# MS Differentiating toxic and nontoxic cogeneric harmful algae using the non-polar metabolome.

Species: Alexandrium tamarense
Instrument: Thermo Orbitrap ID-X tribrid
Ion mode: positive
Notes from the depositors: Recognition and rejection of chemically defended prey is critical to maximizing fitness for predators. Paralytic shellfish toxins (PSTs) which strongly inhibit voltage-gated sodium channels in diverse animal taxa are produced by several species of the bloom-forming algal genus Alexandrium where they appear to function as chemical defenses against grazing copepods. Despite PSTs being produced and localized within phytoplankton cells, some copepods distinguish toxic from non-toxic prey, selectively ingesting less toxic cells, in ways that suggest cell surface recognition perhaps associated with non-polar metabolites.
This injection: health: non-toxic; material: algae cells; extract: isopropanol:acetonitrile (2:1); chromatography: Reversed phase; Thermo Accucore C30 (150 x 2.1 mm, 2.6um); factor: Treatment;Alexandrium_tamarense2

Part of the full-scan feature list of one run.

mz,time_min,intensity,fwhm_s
906.661,6.40,2.3e6,4
1254.866,6.40,1.3e6,4
883.585,6.40,1.0e6,4
948.708,6.40,7.3e5,4
820.607,6.40,7.2e5,4
672.593,6.41,1.6e6,4
866.630,6.41,1.5e6,3
842.687,6.41,1.2e6,6
1022.744,6.41,6.8e5,14
478.389,6.42,2.2e6,40
1030.749,6.42,1.1e6,18
1054.684,6.42,1.0e6,4
712.609,6.42,8.2e5,6
978.718,6.42,8.1e5,6
1060.818,6.42,7.6e5,4
1068.700,6.42,7.3e5,4
762.709,6.43,1.7e6,3
952.703,6.43,1.5e6,4
857.648,6.43,1.3e6,3
854.630,6.43,1.3e6,5
880.724,6.43,1.1e6,3
1070.823,6.43,1.1e6,4
1046.744,6.43,9.0e5,19
788.661,6.43,8.9e5,3
911.745,6.43,8.3e5,4
776.724,6.43,6.4e5,4
991.743,6.43,6.1e5,6
720.662,6.44,1.6e6,4
883.664,6.44,9.2e5,4
906.739,6.44,7.6e5,3
697.586,6.45,2.7e6,4
852.693,6.45,2.0e6,4
832.241,6.45,1.8e6,4
746.677,6.45,9.0e5,3
788.724,6.45,6.2e5,3
1160.003,6.45,5.2e6,3
1094.754,6.45,2.5e6,3
878.708,6.45,1.8e6,4
723.601,6.45,1.6e6,3
960.786,6.45,1.6e6,4
701.619,6.46,4.4e6,4
551.503,6.46,1.8e6,3
1155.047,6.46,1.7e6,3
872.698,6.46,1.5e6,6
1028.734,6.46,1.1e6,6
1006.750,6.46,1.1e6,9
974.802,6.46,7.7e5,4
890.708,6.47,4.2e6,4
904.703,6.47,2.0e6,10
371.316,6.47,1.7e6,19
946.713,6.47,1.4e6,16
1474.953,6.47,8.5e5,4
1181.063,6.48,4.5e6,3
313.274,6.48,1.8e6,3
920.698,6.48,9.6e5,19
640.588,6.48,9.0e5,5
1031.753,6.48,8.3e5,17
956.734,6.48,7.3e5,13
854.687,6.48,6.9e5,7
1104.063,6.49,2.1e6,2
902.687,6.49,2.1e6,12
878.687,6.49,1.9e6,5
710.593,6.49,1.5e6,3
896.698,6.49,1.3e6,7
339.289,6.49,1.2e6,4
595.530,6.49,1.1e6,3
642.525,6.49,8.3e5,3
865.696,6.49,8.1e5,9
812.619,6.49,7.3e5,3
899.818,6.49,6.9e5,3
685.499,6.49,6.8e5,5
596.645,6.50,4.3e6,4
743.559,6.50,3.4e6,4
922.714,6.50,3.1e6,9
610.661,6.50,2.5e6,5
1010.802,6.50,2.2e6,4
876.672,6.50,1.4e6,17
525.488,6.50,1.4e6,3
542.514,6.50,1.1e6,4
766.635,6.50,1.1e6,4
864.671,6.50,8.1e5,6
1338.081,6.50,7.8e5,3
865.675,6.50,7.1e5,5
736.609,6.51,2.1e6,3
535.556,6.51,1.8e6,3
1024.818,6.51,1.8e6,4
790.656,6.51,1.5e6,6
903.563,6.51,1.4e6,4
806.687,6.51,7.0e5,6
794.687,6.51,6.5e5,6
648.593,6.52,2.7e6,4
643.527,6.52,1.3e6,4
838.677,6.52,1.3e6,4
1238.050,6.52,1.2e6,3
667.527,6.52,7.3e5,4
603.535,6.52,6.9e5,3
622.661,6.52,6.3e5,5
864.693,6.53,1.5e6,8
792.614,6.53,1.2e6,3
730.598,6.53,7.1e5,4
856.703,6.54,1.5e6,4
769.574,6.54,9.2e5,4
904.724,6.54,8.9e5,4
678.567,6.54,7.6e5,4
1254.866,6.55,2.6e6,3
895.621,6.55,2.1e6,4
918.698,6.55,1.3e6,4
955.722,6.55,1.0e6,7
934.770,6.55,9.7e5,6
948.786,6.55,7.0e5,7
688.588,6.55,6.5e5,3
1355.806,6.56,1.5e6,4
877.675,6.56,1.1e6,15
774.625,6.56,7.5e5,4
840.671,6.56,2.0e6,5
1004.734,6.56,1.1e6,12
742.656,6.56,7.1e5,4
950.723,6.57,3.7e6,4
1116.771,6.57,1.8e6,4
943.739,6.57,9.0e5,5
907.656,6.57,8.0e5,4
885.601,6.58,3.2e6,4
826.713,6.58,3.1e6,4
868.645,6.58,2.8e6,3
964.739,6.58,2.6e6,4
675.604,6.58,1.7e6,4
892.645,6.58,1.5e6,3
1372.832,6.58,1.4e6,5
852.672,6.58,1.1e6,4
978.776,6.58,9.0e5,6
866.687,6.58,8.0e5,3
1034.802,6.58,7.7e5,4
762.709,6.58,6.3e5,3
578.551,6.58,6.0e5,3
1194.785,6.59,1.9e6,4
726.640,6.59,1.4e6,4
703.564,6.59,1.4e6,4
728.583,6.59,1.1e6,3
762.625,6.59,1.1e6,4
964.724,6.59,1.0e6,4
944.755,6.60,4.7e6,3
804.614,6.60,3.3e6,3
856.645,6.60,1.3e6,4
921.679,6.61,3.1e6,3
748.567,6.61,1.9e6,4
1012.818,6.61,1.4e6,8
972.786,6.61,8.9e5,3
832.703,6.61,7.6e5,4
824.640,6.61,6.7e5,3
942.739,6.62,2.0e6,9
1026.834,6.62,8.9e5,8
652.624,6.62,8.5e5,4
886.713,6.63,4.7e6,4
551.504,6.63,3.1e6,4
568.530,6.63,3.1e6,4
478.389,6.63,2.6e6,12
638.608,6.63,2.0e6,4
928.760,6.63,1.8e6,3
492.405,6.63,1.4e6,12
596.561,6.63,1.3e6,3
573.486,6.63,8.6e5,3
413.266,6.63,6.9e5,7
971.695,6.64,3.9e6,3
1076.849,6.65,4.6e6,3
798.640,6.65,1.6e6,4
1020.787,6.65,1.5e6,4
1386.848,6.65,1.1e6,3
883.643,6.65,8.7e5,4
997.710,6.65,6.6e5,4
814.635,6.65,6.1e5,3
854.687,6.66,1.7e6,7
1369.822,6.66,1.6e6,3
1582.138,6.66,1.6e6,3
1144.802,6.66,1.1e6,4
1250.917,6.66,9.9e5,3
822.682,6.66,9.8e5,4
903.563,6.66,8.1e5,4
1099.709,6.67,1.3e6,4
761.641,6.67,1.3e6,3
932.734,6.67,1.2e6,3
862.713,6.67,1.2e6,3
906.776,6.67,1.2e6,4
802.656,6.67,7.5e5,12
660.593,6.67,6.2e5,3
898.714,6.68,1.6e6,7
972.729,6.68,1.6e6,10
688.588,6.68,1.4e6,3
618.525,6.68,1.4e6,3
818.630,6.68,1.1e6,3
910.713,6.68,6.2e5,7
904.703,6.68,5.6e6,11
598.577,6.68,3.5e6,3
943.743,6.68,1.1e6,12
974.781,6.68,1.0e6,4
878.745,6.68,6.6e5,4
878.687,6.69,5.0e6,7
910.692,6.69,3.5e6,3
948.729,6.69,2.9e6,7
976.739,6.69,2.6e6,3
934.692,6.69,2.6e6,3
692.583,6.69,2.3e6,3
1120.769,6.69,2.3e6,3
887.616,6.69,2.0e6,3
806.687,6.69,1.6e6,3
990.755,6.69,1.4e6,3
928.703,6.69,1.3e6,14
911.617,6.69,1.3e6,3
766.656,6.69,1.1e6,3
740.640,6.69,1.1e6,3
874.714,6.69,1.1e6,6
904.761,6.69,9.5e5,4
864.693,6.69,6.8e5,3
894.661,6.70,4.2e6,3
952.739,6.70,4.0e6,3
906.260,6.70,2.9e6,3
966.755,6.70,2.2e6,3
994.722,6.70,1.5e6,3
908.734,6.70,1.5e6,4
954.718,6.70,1.4e6,5
899.717,6.70,1.0e6,12
872.698,6.70,9.7e5,7
698.572,6.70,8.5e5,3
784.624,6.70,8.3e5,4
562.519,6.70,6.6e5,5
948.765,6.70,6.5e5,10
806.630,6.71,3.6e6,3
742.598,6.71,2.3e6,3
1332.913,6.71,1.0e6,6
975.620,6.71,6.1e5,4
1502.984,6.72,1.9e6,3
974.673,6.72,8.2e5,4
1800.293,6.73,9.8e5,2
858.660,6.73,7.5e5,2
934.711,6.74,4.3e6,5
593.598,6.74,3.5e6,3
1761.403,6.74,2.5e6,3
1787.419,6.74,1.0e6,3
950.802,6.75,5.5e6,3
1118.787,6.75,4.0e6,3
1122.785,6.75,4.0e6,3
976.817,6.75,3.8e6,3
856.703,6.75,2.3e6,3
968.756,6.75,2.2e6,7
680.703,6.75,2.0e6,4
664.588,6.75,1.9e6,3
694.719,6.75,1.7e6,3
1047.818,6.75,1.3e6,4
884.698,6.75,1.1e6,3
1038.834,6.75,1.0e6,5
1020.738,6.75,9.2e5,3
782.645,6.75,9.0e5,5
864.672,6.75,8.2e5,3
1148.916,6.75,7.8e5,4
1308.914,6.75,6.7e5,13
1382.929,6.76,1.6e6,3
876.672,6.76,1.3e6,3
858.718,6.76,1.0e6,7
1019.810,6.76,9.0e5,4
1150.885,6.76,6.9e5,3
921.755,6.76,6.3e5,4
1094.787,6.77,3.5e6,4
924.729,6.77,1.5e6,7
1004.791,6.77,1.0e6,3
934.740,6.77,1.0e6,3
1018.807,6.77,7.5e5,4
820.703,6.77,6.6e5,4
880.703,6.78,5.7e6,6
966.755,6.78,5.4e6,4
870.661,6.78,3.5e6,4
887.616,6.78,3.0e6,3
880.724,6.78,2.8e6,3
804.672,6.78,2.1e6,5
951.784,6.78,8.6e5,5
778.656,6.78,6.7e5,5
802.656,6.78,6.1e5,6
900.729,6.79,3.7e6,4
906.740,6.79,3.1e6,3
913.632,6.79,1.1e6,4
1797.304,6.79,1.0e6,2
719.559,6.79,6.3e5,3
992.770,6.79,3.1e6,3
1847.320,6.79,1.9e6,2
936.707,6.79,1.7e6,4
937.711,6.79,1.7e6,3
1824.323,6.79,1.5e6,3
173.448,6.79,1.2e6,3
810.640,6.79,1.2e6,5
844.645,6.79,9.4e5,4
1823.319,6.79,7.7e5,3
1282.898,6.79,6.9e5,4
937.632,6.80,4.8e6,4
978.755,6.80,4.8e6,4
856.703,6.80,3.5e6,7
1002.833,6.80,3.1e6,3
896.677,6.80,2.9e6,6
1014.833,6.80,2.9e6,3
959.687,6.80,1.9e6,4
915.748,6.80,1.8e6,3
1192.933,6.80,1.6e6,3
740.640,6.80,1.3e6,3
1254.866,6.80,1.3e6,4
925.732,6.80,1.3e6,6
988.739,6.80,1.1e6,3
1020.823,6.80,9.9e5,7
647.459,6.80,8.3e5,4
1014.812,6.80,7.5e5,9
1026.813,6.80,7.3e5,3
974.745,6.81,3.2e6,7
926.745,6.81,2.6e6,4
766.656,6.81,1.8e6,3
1028.849,6.81,1.8e6,3
917.579,6.81,1.8e6,6
508.545,6.81,8.8e5,3
792.606,6.81,8.3e5,5
1149.758,6.82,1.5e6,3
808.646,6.82,1.4e6,3
1000.797,6.82,1.4e6,5
848.698,6.82,1.1e6,4
977.800,6.82,1.0e6,7
1232.964,6.82,1.0e6,3
808.703,6.82,9.4e5,5
955.700,6.82,9.1e5,7
822.719,6.82,9.0e5,3
884.734,6.83,5.5e6,4
1044.771,6.83,4.1e6,3
1064.849,6.83,2.7e6,4
1170.818,6.83,2.1e6,3
1078.865,6.83,1.8e6,4
904.760,6.83,1.0e6,7
786.640,6.83,9.4e5,7
960.756,6.83,8.8e5,4
1214.894,6.83,8.5e5,3
642.567,6.83,7.1e5,4
836.696,6.83,7.1e5,3
1090.865,6.83,6.5e5,6
1015.816,6.83,6.1e5,4
994.771,6.84,5.4e6,7
619.527,6.84,2.5e6,2
640.588,6.84,2.4e6,4
1216.066,6.84,2.2e6,2
668.583,6.84,1.8e6,3
579.535,6.84,1.6e6,3
1008.765,6.84,1.5e6,4
1006.807,6.84,1.2e6,3
911.674,6.84,1.1e6,3
1211.110,6.84,1.0e6,2
848.734,6.84,1.0e6,5
738.625,6.84,8.9e5,3
732.614,6.84,8.4e5,4
1007.289,6.84,8.2e5,2
940.709,6.84,7.4e5,7
537.572,6.85,4.4e6,3
764.640,6.85,4.1e6,4
889.632,6.85,3.5e6,3
624.677,6.85,1.9e6,3
832.703,6.85,1.6e6,4
1070.787,6.85,1.4e6,3
1027.779,6.85,1.3e6,8
796.646,6.85,1.2e6,3
860.698,6.85,1.2e6,3
638.692,6.85,1.2e6,4
1024.854,6.85,8.8e5,3
980.278,6.86,5.4e6,3
912.708,6.86,3.6e6,3
954.776,6.86,3.2e6,3
834.682,6.86,1.5e6,3
1202.808,6.86,6.8e5,3
770.687,6.86,6.1e5,3
872.677,6.87,3.1e6,4
846.661,6.87,2.5e6,5
870.740,6.87,2.4e6,3
1801.335,6.87,1.4e6,3
976.796,6.87,1.3e6,7
796.703,6.87,1.3e6,3
940.739,6.87,9.3e5,4
830.666,6.87,6.3e5,3
1038.870,6.87,6.3e5,4
956.734,6.88,3.4e6,12
860.674,6.88,2.8e6,2
1148.801,6.88,2.7e6,3
961.703,6.88,2.2e6,4
1026.776,6.88,2.0e6,7
910.750,6.88,1.6e6,4
758.630,6.88,1.5e6,3
946.692,6.88,1.2e6,4
942.755,6.88,9.3e5,2
978.776,6.88,8.5e5,10
828.672,6.88,8.1e5,12
930.776,6.88,7.6e5,6
990.812,6.88,7.1e5,9
572.561,6.88,6.4e5,3
939.647,6.89,4.6e6,4
960.763,6.89,2.1e6,12
1851.350,6.89,2.0e6,3
656.583,6.89,1.5e6,3
990.754,6.89,1.4e6,3
570.546,6.89,1.4e6,4
553.519,6.89,1.2e6,3
694.598,6.89,1.1e6,3
1147.822,6.89,7.6e5,3
